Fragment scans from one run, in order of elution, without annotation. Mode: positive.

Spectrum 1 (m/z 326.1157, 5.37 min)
{"peaks": [[267.268, 100], [285.279, 87], [291.194, 43], [173.136, 38], [280.263, 36], [149.058, 33], [105.033, 32], [149.147, 26], [303.086, 25], [135.117, 21], [179.173, 20], [157.122, 19], [203.017, 19], [286.280, 19], [298.277, 19], [181.033, 19], [207.051, 19], [208.048, 19]]}

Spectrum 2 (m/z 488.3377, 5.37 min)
{"peaks": [[334.096, 100], [105.034, 14], [335.097, 6], [197.011, 6], [149.060, 6], [179.000, 5], [160.991, 4]]}

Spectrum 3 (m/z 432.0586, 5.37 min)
{"peaks": [[149.059, 100], [105.033, 32], [386.046, 24], [119.089, 16], [334.103, 16], [282.014, 15], [310.010, 13], [226.007, 12], [175.135, 11], [283.033, 11], [135.085, 10], [155.016, 10], [281.135, 10], [311.201, 10], [334.021, 10], [311.023, 9], [269.119, 9], [111.042, 8]]}

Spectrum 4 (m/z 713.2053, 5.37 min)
{"peaks": [[399.073, 100], [149.058, 49], [400.078, 49], [417.086, 37], [179.002, 31], [285.064, 18], [197.011, 16], [105.034, 15], [215.023, 14], [397.202, 14], [401.074, 13], [267.054, 12], [418.089, 12], [710.941, 12], [210.083, 11], [371.080, 11], [398.062, 10], [418.204, 10]]}

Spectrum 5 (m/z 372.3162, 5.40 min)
{"peaks": [[268.258, 100], [149.060, 93], [343.662, 46], [125.098, 39], [291.133, 39], [336.250, 39], [111.078, 35], [127.111, 35], [199.130, 35], [247.142, 35], [299.198, 35], [326.871, 35], [156.092, 33], [227.131, 32], [313.235, 32], [314.240, 23]]}

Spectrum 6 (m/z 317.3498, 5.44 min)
{"peaks": [[149.059, 100], [105.034, 44], [150.063, 20], [245.224, 15], [246.233, 14], [121.106, 13], [181.154, 13], [253.251, 12], [149.127, 9], [221.224, 9], [264.240, 9], [154.079, 8], [154.168, 8], [207.166, 8], [141.114, 8], [160.883, 8], [165.131, 8], [194.151, 8]]}

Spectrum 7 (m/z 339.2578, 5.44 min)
{"peaks": [[337.103, 100], [223.097, 8], [337.225, 8], [209.139, 5], [210.066, 5], [131.057, 5], [137.095, 5], [174.035, 5], [241.143, 5], [213.106, 4], [253.109, 4], [132.992, 4], [196.047, 4], [209.105, 4], [283.203, 4], [303.207, 4], [315.162, 4]]}

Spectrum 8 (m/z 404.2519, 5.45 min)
{"peaks": [[191.107, 100], [237.147, 93], [192.110, 26], [238.154, 14], [135.081, 12], [173.093, 11], [107.048, 8], [323.152, 7], [371.244, 6], [369.198, 6], [161.092, 5], [193.114, 5], [341.117, 5], [136.084, 5], [263.123, 5], [134.072, 5], [139.105, 5], [239.157, 5]]}

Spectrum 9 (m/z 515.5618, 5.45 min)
{"peaks": [[258.279, 100], [259.282, 30], [513.309, 13], [260.282, 11], [201.172, 7], [323.182, 7], [235.090, 7], [496.341, 7], [127.109, 6], [136.087, 6], [263.174, 6], [321.163, 6], [346.254, 6], [144.020, 6], [240.270, 6], [114.102, 6], [257.037, 6], [265.181, 6]]}

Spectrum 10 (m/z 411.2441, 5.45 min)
{"peaks": [[409.196, 100], [211.093, 6], [245.158, 6], [177.093, 5], [281.125, 5], [355.228, 5], [393.194, 5], [110.102, 4], [124.083, 4], [203.176, 4], [209.151, 4], [215.055, 4], [279.195, 4], [137.137, 4], [388.221, 4], [389.191, 4], [181.100, 4], [201.048, 4]]}

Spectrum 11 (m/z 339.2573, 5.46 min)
{"peaks": [[337.104, 100], [337.235, 8], [216.038, 5], [226.109, 4], [133.063, 4]]}

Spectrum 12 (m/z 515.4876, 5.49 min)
{"peaks": [[258.242, 100], [258.277, 32], [259.246, 19], [259.283, 18], [283.264, 9], [240.235, 7], [478.317, 7], [241.238, 6], [227.124, 6], [260.246, 6], [513.343, 6], [373.215, 5], [277.203, 5], [329.213, 5], [363.235, 5], [343.206, 5], [481.290, 5], [95.044, 4]]}

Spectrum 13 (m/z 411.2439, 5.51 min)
{"peaks": [[279.162, 100], [339.118, 76], [181.130, 71], [233.231, 71], [318.234, 71], [408.250, 68], [204.900, 65], [175.146, 62], [201.974, 62], [203.173, 62], [235.939, 62], [343.159, 59], [350.146, 59], [374.284, 59], [395.235, 59], [408.198, 59], [409.134, 59], [164.984, 56]]}

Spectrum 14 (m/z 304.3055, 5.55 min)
{"peaks": [[212.233, 100], [183.100, 85], [208.215, 40], [236.091, 38], [187.121, 35], [217.206, 35], [223.100, 35], [289.186, 35], [234.119, 34], [259.040, 34], [91.054, 32], [284.151, 32], [286.252, 32], [123.043, 31], [131.085, 31], [149.093, 31], [191.088, 31], [192.090, 31]]}

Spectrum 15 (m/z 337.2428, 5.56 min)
{"peaks": [[277.183, 100], [132.088, 96], [149.101, 96], [149.127, 96], [152.013, 96], [203.139, 87], [314.976, 87], [163.074, 83], [223.040, 83], [223.106, 83], [239.134, 83], [246.224, 83], [267.169, 83], [283.255, 83], [300.261, 83]]}

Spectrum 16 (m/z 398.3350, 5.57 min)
{"peaks": [[339.254, 100], [299.164, 71], [322.152, 57], [305.163, 41], [273.169, 40], [96.973, 38], [193.119, 38], [296.090, 37], [135.119, 35], [209.148, 35], [224.036, 35], [357.097, 35], [382.187, 35], [129.062, 33], [211.932, 33], [257.194, 33], [357.262, 33], [363.254, 33]]}

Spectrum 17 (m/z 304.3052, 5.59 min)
{"peaks": [[285.278, 100], [113.061, 85], [212.232, 81], [192.956, 78], [302.217, 78], [191.107, 74], [245.155, 74], [247.092, 74], [91.056, 70], [147.112, 70], [278.100, 70], [283.136, 70]]}

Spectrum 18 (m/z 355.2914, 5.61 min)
{"peaks": [[191.107, 100], [161.095, 25], [263.236, 14], [107.049, 11], [337.276, 10], [135.081, 9], [264.242, 7], [281.158, 7], [165.163, 5], [293.152, 5], [206.080, 5], [337.166, 5], [337.305, 5], [171.111, 5], [255.141, 5], [119.092, 4], [199.065, 4], [93.072, 4]]}

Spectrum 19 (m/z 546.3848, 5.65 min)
{"peaks": [[503.313, 100], [387.225, 94], [481.078, 91], [511.347, 91], [159.130, 78], [276.220, 72], [513.284, 72], [293.200, 69], [398.233, 69], [501.800, 69], [504.330, 69], [173.081, 66], [127.076, 63], [311.246, 63], [445.036, 63], [487.290, 63], [527.489, 63], [543.258, 63]]}

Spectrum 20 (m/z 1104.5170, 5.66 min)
{"peaks": [[355.183, 100], [976.459, 100], [642.366, 88], [682.338, 88], [884.233, 88], [119.083, 84], [186.121, 84], [477.091, 84], [955.469, 84], [467.160, 80], [123.084, 76], [334.056, 76], [503.253, 76], [555.096, 76], [860.312, 76], [155.071, 72], [1102.131, 56], [671.312, 52]]}

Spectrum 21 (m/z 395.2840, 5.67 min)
{"peaks": [[177.093, 100], [171.107, 93], [311.801, 86], [147.114, 79], [278.094, 79], [290.134, 79], [141.067, 75], [145.098, 75], [149.025, 75], [203.029, 75], [229.018, 71], [236.950, 71], [239.168, 71], [261.156, 71], [377.254, 71], [134.097, 68], [174.893, 68], [227.987, 68]]}

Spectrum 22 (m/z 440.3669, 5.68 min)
{"peaks": [[173.153, 100], [423.334, 43], [115.112, 37], [231.193, 30], [117.092, 22], [440.360, 22], [175.129, 20], [174.160, 12], [425.299, 12], [347.302, 11], [392.223, 11], [181.121, 10], [211.958, 10], [258.065, 10], [388.694, 10], [424.338, 10], [112.955, 10], [151.115, 10]]}

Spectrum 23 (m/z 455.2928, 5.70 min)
{"peaks": [[266.109, 100], [439.303, 35], [285.283, 30], [267.118, 29], [259.177, 26], [375.874, 25], [97.104, 24], [183.104, 23], [199.071, 23], [413.093, 23], [378.287, 21], [401.276, 21], [437.241, 21], [255.122, 20], [400.247, 20], [412.164, 20], [435.077, 20], [190.122, 19]]}

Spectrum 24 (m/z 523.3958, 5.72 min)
{"peaks": [[157.121, 100], [215.163, 28], [175.131, 24], [115.076, 14], [159.137, 10], [158.127, 10], [349.256, 10], [521.309, 9], [117.090, 8], [203.190, 7], [313.182, 7], [99.080, 7], [251.188, 6], [233.173, 6], [300.144, 6], [361.249, 6], [267.205, 6], [424.489, 6]]}

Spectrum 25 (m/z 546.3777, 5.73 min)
{"peaks": [[546.372, 100], [503.319, 51], [191.140, 29], [487.299, 19], [508.987, 18], [351.163, 17], [377.931, 17], [413.238, 17], [171.117, 16], [193.835, 16], [321.915, 16], [155.061, 16], [227.199, 16], [503.102, 16], [236.210, 15], [395.022, 15], [526.489, 15], [123.120, 14]]}

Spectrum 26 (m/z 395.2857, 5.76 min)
{"peaks": [[296.293, 100], [392.718, 5], [111.078, 5], [130.004, 5], [345.689, 5], [153.097, 5], [259.123, 5], [330.212, 5], [221.120, 4], [393.309, 4], [136.117, 4], [235.106, 4], [298.854, 4], [303.183, 4]]}

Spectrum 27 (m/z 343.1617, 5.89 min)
{"peaks": [[163.075, 100], [105.033, 29], [341.239, 14], [341.352, 7], [164.077, 5]]}

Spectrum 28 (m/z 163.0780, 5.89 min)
{"peaks": [[105.033, 100], [163.074, 92], [106.035, 19], [91.054, 11], [105.054, 7], [151.074, 7], [115.960, 6], [101.949, 5]]}

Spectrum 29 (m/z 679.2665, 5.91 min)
{"peaks": [[337.102, 100], [365.134, 73], [338.107, 28], [366.143, 21], [317.178, 14], [357.190, 12], [367.145, 12], [677.336, 12], [339.106, 12], [337.235, 11], [149.103, 11], [233.781, 10], [677.435, 9], [117.089, 9], [283.695, 9], [557.850, 9], [199.122, 9], [103.014, 8]]}

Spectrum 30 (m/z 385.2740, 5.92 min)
{"peaks": [[196.092, 100], [138.088, 53], [197.098, 19], [221.144, 10], [313.189, 10], [105.029, 9], [137.105, 9], [326.027, 9], [373.204, 9], [299.060, 8], [115.071, 8], [159.135, 8], [182.161, 8], [292.162, 8], [212.166, 7], [271.214, 7], [273.222, 7], [307.254, 7]]}

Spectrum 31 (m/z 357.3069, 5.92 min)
{"peaks": [[163.075, 100], [105.033, 33], [265.253, 12], [247.239, 9], [339.288, 7], [266.256, 5]]}

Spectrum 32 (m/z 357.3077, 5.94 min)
{"peaks": [[163.074, 100], [339.283, 21], [105.033, 19], [265.250, 17], [149.132, 10], [340.283, 8], [167.154, 6], [255.138, 6], [355.372, 6], [123.113, 6], [151.149, 6], [228.095, 6], [333.194, 5], [193.166, 5], [207.080, 5], [136.926, 5], [139.123, 5], [264.253, 5]]}

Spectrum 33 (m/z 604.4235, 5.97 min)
{"peaks": [[561.359, 100], [367.213, 53], [503.334, 38], [221.135, 37], [261.125, 34], [369.220, 34], [568.384, 34], [250.205, 32], [279.162, 32], [293.204, 32], [529.893, 32], [563.390, 32], [597.381, 32], [325.130, 31], [135.048, 29], [531.327, 29], [597.879, 29], [294.894, 28]]}

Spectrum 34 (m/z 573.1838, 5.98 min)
{"peaks": [[431.200, 100], [531.281, 96], [125.095, 88], [509.369, 85], [564.405, 85], [109.101, 81], [161.102, 81], [211.064, 81], [261.101, 81], [261.136, 81], [566.935, 81], [117.096, 77], [247.207, 77], [147.117, 73], [156.025, 73], [195.088, 73], [381.237, 73], [499.345, 73]]}

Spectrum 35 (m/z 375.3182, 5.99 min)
{"peaks": [[265.252, 100], [339.290, 84], [266.252, 32], [340.293, 25], [247.240, 25], [357.298, 16], [248.240, 15], [283.256, 15], [333.147, 15], [358.301, 11], [192.186, 10], [209.191, 10], [135.119, 9], [151.152, 9], [192.879, 9], [113.097, 8], [163.071, 8], [175.107, 8]]}

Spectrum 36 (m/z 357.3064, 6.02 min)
{"peaks": [[163.075, 100], [105.033, 37], [265.252, 11], [339.287, 8], [355.151, 7], [227.122, 6], [164.079, 5], [149.134, 4]]}

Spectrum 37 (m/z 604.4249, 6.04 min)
{"peaks": [[365.131, 100], [562.368, 92], [261.112, 88], [561.360, 86], [164.083, 61], [559.470, 59], [525.586, 53], [259.099, 49], [183.136, 47], [331.227, 47], [367.154, 47], [322.175, 45], [387.225, 45], [589.339, 45], [158.121, 43], [187.023, 43], [227.165, 43], [277.216, 43]]}

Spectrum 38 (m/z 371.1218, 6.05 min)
{"peaks": [[163.075, 100], [105.033, 95], [106.033, 23], [164.079, 22], [368.141, 22], [283.261, 19], [310.311, 19], [369.119, 14], [311.315, 12], [253.013, 12], [284.258, 11], [258.905, 10], [293.038, 9], [294.051, 9], [310.095, 9], [369.366, 9], [295.045, 8], [311.095, 8]]}

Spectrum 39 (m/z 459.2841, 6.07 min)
{"peaks": [[191.106, 100], [163.075, 38], [135.080, 29], [309.206, 28], [173.096, 24], [192.109, 22], [107.048, 20], [323.165, 17], [164.077, 14], [105.032, 14], [338.040, 12], [310.045, 11], [310.212, 11], [147.078, 10], [309.086, 7], [414.076, 6], [235.136, 6], [121.031, 6]]}

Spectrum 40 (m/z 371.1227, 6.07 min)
{"peaks": [[163.075, 100], [105.033, 43], [310.093, 19], [309.094, 18], [293.033, 14], [164.077, 12], [368.150, 12], [353.273, 11], [283.264, 11], [340.687, 11], [369.151, 11], [239.002, 11], [259.008, 11], [229.187, 10], [291.116, 10], [369.113, 10], [149.096, 10], [369.282, 10]]}

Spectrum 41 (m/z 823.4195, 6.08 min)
{"peaks": [[481.256, 100], [365.136, 27], [482.255, 21], [366.139, 19], [250.095, 9], [784.474, 6], [478.139, 5], [676.260, 5], [157.135, 5], [764.297, 5], [177.109, 5], [227.058, 5], [243.129, 5], [115.110, 5], [338.697, 5], [406.167, 5], [424.198, 5], [483.253, 5]]}

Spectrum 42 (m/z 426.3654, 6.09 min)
{"peaks": [[366.141, 100], [423.297, 76], [239.057, 68], [351.244, 68], [91.054, 63], [399.112, 63], [141.093, 58], [300.086, 58], [123.113, 55], [179.008, 55], [201.073, 55], [309.271, 55], [93.068, 53], [105.034, 53], [107.951, 53], [241.146, 50], [301.147, 50], [405.158, 50]]}

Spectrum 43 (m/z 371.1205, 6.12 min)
{"peaks": [[163.073, 100], [105.033, 76], [309.093, 22], [310.091, 17], [312.096, 16], [297.047, 13], [235.005, 13], [233.219, 12], [176.018, 12], [253.011, 11], [368.141, 11], [102.092, 11], [179.000, 11], [312.068, 11], [369.147, 11], [333.242, 10], [106.033, 10], [240.998, 10]]}

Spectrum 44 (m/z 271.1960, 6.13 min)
{"peaks": [[109.098, 100], [181.161, 57], [96.090, 55], [137.133, 55], [225.102, 52], [251.202, 52], [233.073, 50], [251.997, 50], [253.173, 48], [130.998, 45], [191.140, 45], [211.203, 45], [233.180, 45], [269.021, 45]]}

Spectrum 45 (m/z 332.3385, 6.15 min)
{"peaks": [[149.058, 100], [240.265, 73], [105.031, 42], [279.235, 28], [121.088, 26], [291.201, 26], [117.072, 23], [151.100, 23], [209.116, 23], [239.239, 23], [244.212, 23], [285.220, 23], [297.237, 23], [91.050, 21]]}

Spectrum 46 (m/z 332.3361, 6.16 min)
{"peaks": [[149.058, 100], [105.032, 32], [317.266, 24], [314.908, 23], [133.089, 22], [163.079, 21], [91.051, 20], [253.014, 20], [237.146, 19], [241.272, 19], [285.059, 19], [201.189, 18], [203.017, 18], [240.271, 18], [253.996, 17], [221.230, 16], [259.136, 16], [316.201, 16]]}

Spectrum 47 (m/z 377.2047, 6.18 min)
{"peaks": [[297.239, 100], [298.244, 19], [299.242, 11], [374.363, 10], [337.204, 8], [279.129, 7], [107.071, 6], [127.118, 6], [213.065, 6], [253.217, 6], [177.064, 5], [291.880, 5], [119.124, 5], [195.127, 5], [105.036, 5], [135.075, 5], [224.104, 5], [276.250, 5]]}

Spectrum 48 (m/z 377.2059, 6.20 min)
{"peaks": [[297.239, 100], [298.242, 23], [337.209, 8], [299.256, 5], [292.230, 4]]}

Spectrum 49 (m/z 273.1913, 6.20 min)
{"peaks": [[197.133, 100], [255.173, 56], [225.127, 43], [128.055, 32], [224.116, 32], [97.104, 29], [271.332, 26], [109.069, 24], [115.059, 24], [156.089, 23], [168.091, 23], [182.107, 22], [210.110, 22], [122.100, 20], [181.097, 20], [107.069, 19], [165.076, 19], [167.090, 19]]}

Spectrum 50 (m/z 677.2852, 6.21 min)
{"peaks": [[365.136, 100], [366.140, 32], [337.105, 11], [335.132, 6], [171.118, 5], [574.244, 5], [230.226, 5], [496.271, 5], [263.087, 5], [287.202, 5], [303.152, 5], [349.216, 4], [486.290, 4], [121.103, 4], [125.098, 4], [140.077, 4], [499.301, 4], [562.060, 4]]}

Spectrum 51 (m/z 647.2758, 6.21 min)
{"peaks": [[335.125, 100], [337.102, 26], [336.128, 17], [365.141, 8], [232.125, 6], [645.420, 6], [457.253, 5], [644.497, 5], [410.253, 5], [320.173, 5], [486.329, 5], [177.112, 5], [252.098, 5], [334.152, 5], [357.236, 5], [645.479, 5], [221.144, 4], [225.124, 4]]}

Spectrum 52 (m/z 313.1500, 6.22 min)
{"peaks": [[149.023, 100], [91.053, 36], [149.062, 29], [150.027, 20], [105.033, 20], [163.155, 10], [211.203, 9], [92.055, 9], [205.086, 8], [264.078, 8], [121.025, 8], [249.193, 8], [279.059, 8], [253.252, 7], [271.267, 7], [277.219, 7], [311.155, 7], [133.101, 7]]}

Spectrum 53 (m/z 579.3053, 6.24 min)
{"peaks": [[301.140, 100], [302.144, 22], [579.312, 20], [216.167, 11], [225.001, 11], [297.165, 10], [319.187, 10], [319.231, 10], [209.076, 9], [123.080, 9], [285.855, 9], [307.153, 9], [324.073, 9], [373.257, 9], [525.249, 9], [271.165, 9], [271.201, 9], [309.072, 9]]}

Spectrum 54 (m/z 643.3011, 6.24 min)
{"peaks": [[365.133, 100], [366.138, 18], [365.284, 15], [425.329, 14], [177.119, 12], [264.848, 12], [117.093, 11], [278.183, 10], [578.855, 10], [157.121, 10], [260.199, 10], [267.159, 10], [560.322, 10], [145.069, 9], [319.178, 9], [591.349, 9], [636.905, 9], [194.997, 9]]}

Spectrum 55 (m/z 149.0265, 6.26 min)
{"peaks": [[149.023, 100], [121.028, 22], [105.036, 6], [93.034, 6], [119.083, 6]]}

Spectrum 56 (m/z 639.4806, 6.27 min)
{"peaks": [[157.122, 100], [365.136, 65], [215.163, 29], [158.124, 16], [273.205, 12], [233.175, 11], [117.092, 10], [115.076, 9], [639.474, 8], [331.250, 7], [177.111, 7], [99.079, 7], [159.137, 6], [216.167, 6], [366.136, 6], [309.225, 6], [175.130, 5], [227.204, 5]]}

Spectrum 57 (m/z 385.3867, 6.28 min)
{"peaks": [[324.326, 100], [325.328, 39], [383.199, 20], [326.334, 9], [178.974, 7], [260.061, 6], [264.178, 6], [383.283, 6], [145.100, 6], [225.022, 6], [316.190, 6], [375.728, 6], [257.031, 5], [131.082, 5], [282.279, 5], [301.140, 5]]}

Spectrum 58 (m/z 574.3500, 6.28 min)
{"peaks": [[149.023, 100], [279.156, 37], [301.142, 33], [205.085, 31], [280.162, 12], [206.088, 8], [121.028, 7], [557.332, 7], [295.226, 6], [150.027, 6], [123.043, 6], [167.034, 6], [539.318, 6], [151.027, 5], [343.257, 5], [539.400, 5], [553.145, 5], [568.119, 5]]}

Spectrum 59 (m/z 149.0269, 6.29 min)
{"peaks": [[149.023, 100], [121.028, 17], [94.037, 2], [124.964, 2], [130.017, 2], [119.937, 2], [134.001, 2], [122.032, 2], [105.034, 2]]}

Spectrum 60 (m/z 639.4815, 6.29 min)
{"peaks": [[157.122, 100], [215.163, 36], [273.204, 15], [365.135, 15], [233.174, 15], [175.134, 11], [117.092, 8], [115.074, 7], [331.246, 7], [291.212, 7], [158.125, 6], [133.086, 6], [349.255, 6], [99.081, 6], [216.165, 5], [251.182, 4], [367.259, 4], [311.253, 4]]}

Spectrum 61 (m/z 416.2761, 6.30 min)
{"peaks": [[319.284, 100], [151.096, 42], [320.286, 26], [336.306, 10], [414.273, 9], [358.126, 7], [163.079, 7], [105.032, 7], [113.094, 7], [232.061, 7], [382.739, 7], [184.074, 6], [397.238, 6], [116.052, 6], [211.128, 6], [227.166, 6], [293.202, 6], [376.124, 6]]}

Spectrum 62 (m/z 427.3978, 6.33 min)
{"peaks": [[324.326, 100], [325.329, 25]]}

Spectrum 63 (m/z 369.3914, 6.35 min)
{"peaks": [[324.325, 100], [345.212, 30], [325.332, 23], [327.197, 17], [245.036, 11], [351.151, 10], [367.144, 10], [184.069, 9], [107.069, 8], [185.152, 8], [325.869, 8], [142.936, 8], [151.076, 8], [358.804, 8], [367.210, 8], [127.114, 7], [149.045, 7], [240.115, 7]]}

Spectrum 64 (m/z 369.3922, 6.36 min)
{"peaks": [[324.326, 100], [345.212, 35], [367.139, 25], [326.333, 21], [325.330, 21], [250.186, 17], [137.009, 15], [149.130, 15], [327.203, 15], [209.102, 14], [141.086, 13], [142.932, 13], [324.162, 12], [225.099, 11], [227.130, 11], [93.066, 11], [184.071, 11], [268.246, 11]]}

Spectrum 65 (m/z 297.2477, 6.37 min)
{"peaks": [[251.236, 100], [183.138, 74], [141.128, 28], [279.231, 27], [169.158, 23], [257.245, 23], [184.140, 22], [252.239, 19], [297.243, 15], [275.254, 14], [139.112, 12], [258.247, 10], [239.243, 9], [109.102, 8], [142.134, 8], [123.115, 8], [135.080, 8], [254.992, 8]]}

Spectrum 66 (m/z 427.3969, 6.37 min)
{"peaks": [[324.325, 100], [325.326, 18], [261.204, 7], [245.896, 7], [251.202, 7], [326.326, 7], [357.874, 7], [370.286, 6], [133.102, 6], [148.020, 6], [169.015, 6], [109.030, 5], [130.008, 5], [130.975, 5], [131.978, 5], [221.165, 5], [265.252, 5], [303.235, 5]]}

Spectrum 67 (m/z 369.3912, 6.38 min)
{"peaks": [[324.327, 100], [325.328, 59], [355.108, 36], [345.212, 17], [227.129, 17], [367.137, 16], [327.192, 16], [351.146, 13], [224.057, 12], [353.349, 12], [120.928, 11], [125.997, 11], [289.179, 11], [367.371, 11], [122.952, 11], [165.073, 11], [185.030, 11], [349.871, 10]]}

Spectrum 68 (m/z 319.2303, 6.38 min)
{"peaks": [[265.253, 100], [227.198, 40], [283.267, 38], [171.131, 36], [247.242, 33], [303.228, 32], [242.222, 31], [157.162, 27], [205.190, 27], [149.140, 24], [163.150, 24], [95.087, 23], [169.159, 22], [181.156, 22], [310.191, 22], [317.195, 22], [109.098, 21], [207.214, 21]]}

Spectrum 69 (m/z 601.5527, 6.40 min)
{"peaks": [[283.262, 100], [265.253, 26], [284.268, 21], [266.258, 7], [162.100, 6], [301.142, 6], [247.239, 6], [365.139, 6], [121.101, 5], [285.270, 5], [195.171, 5], [171.141, 4], [129.094, 4], [104.029, 4], [133.086, 4], [161.103, 4], [185.150, 4], [327.209, 4]]}

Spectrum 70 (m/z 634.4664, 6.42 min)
{"peaks": [[617.430, 100], [618.426, 97], [283.188, 52], [292.238, 50], [125.093, 48], [632.420, 48], [164.104, 42], [253.787, 42], [491.292, 40], [147.083, 39], [300.968, 39], [465.297, 39], [163.107, 37], [320.234, 37], [323.225, 37], [133.083, 35], [135.078, 35], [229.135, 35]]}

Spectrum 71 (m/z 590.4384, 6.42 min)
{"peaks": [[573.402, 100], [574.398, 51], [133.084, 24], [576.400, 20], [247.203, 19], [575.404, 19], [125.098, 18], [103.036, 18], [211.131, 17], [295.034, 17], [507.289, 17], [571.344, 17], [560.350, 16], [138.000, 16], [149.096, 16], [265.160, 16], [149.132, 15], [221.142, 15]]}

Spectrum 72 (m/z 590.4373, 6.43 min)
{"peaks": [[573.395, 100], [574.405, 44], [575.397, 31], [177.112, 26], [143.110, 25], [447.249, 25], [221.135, 25], [291.229, 22], [210.121, 21], [221.162, 20], [169.043, 19], [176.990, 19], [283.176, 19], [411.720, 19], [133.086, 18], [135.117, 18], [393.202, 18], [440.180, 18]]}

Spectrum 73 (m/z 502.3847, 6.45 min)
{"peaks": [[407.335, 100], [485.344, 97], [359.205, 66], [486.350, 42], [424.357, 29], [291.233, 19], [133.085, 16], [177.112, 15], [408.338, 15], [360.212, 11], [248.213, 10], [239.146, 9], [425.362, 9], [247.204, 9], [209.117, 8], [271.146, 7], [147.080, 7], [178.113, 6]]}

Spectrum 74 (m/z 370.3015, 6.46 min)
{"peaks": [[227.127, 100], [228.130, 46], [324.323, 41], [121.064, 33], [209.112, 28], [91.054, 22], [309.236, 20], [236.073, 20], [240.946, 20], [149.132, 19], [183.105, 19], [197.112, 18], [327.193, 18], [281.245, 17], [297.179, 17], [326.339, 17], [133.084, 15], [209.951, 15]]}

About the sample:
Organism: Homo sapiens
MS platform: maXis
Study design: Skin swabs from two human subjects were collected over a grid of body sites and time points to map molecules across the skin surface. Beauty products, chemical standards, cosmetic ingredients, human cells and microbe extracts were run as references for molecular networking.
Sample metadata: material: skin swab
Title: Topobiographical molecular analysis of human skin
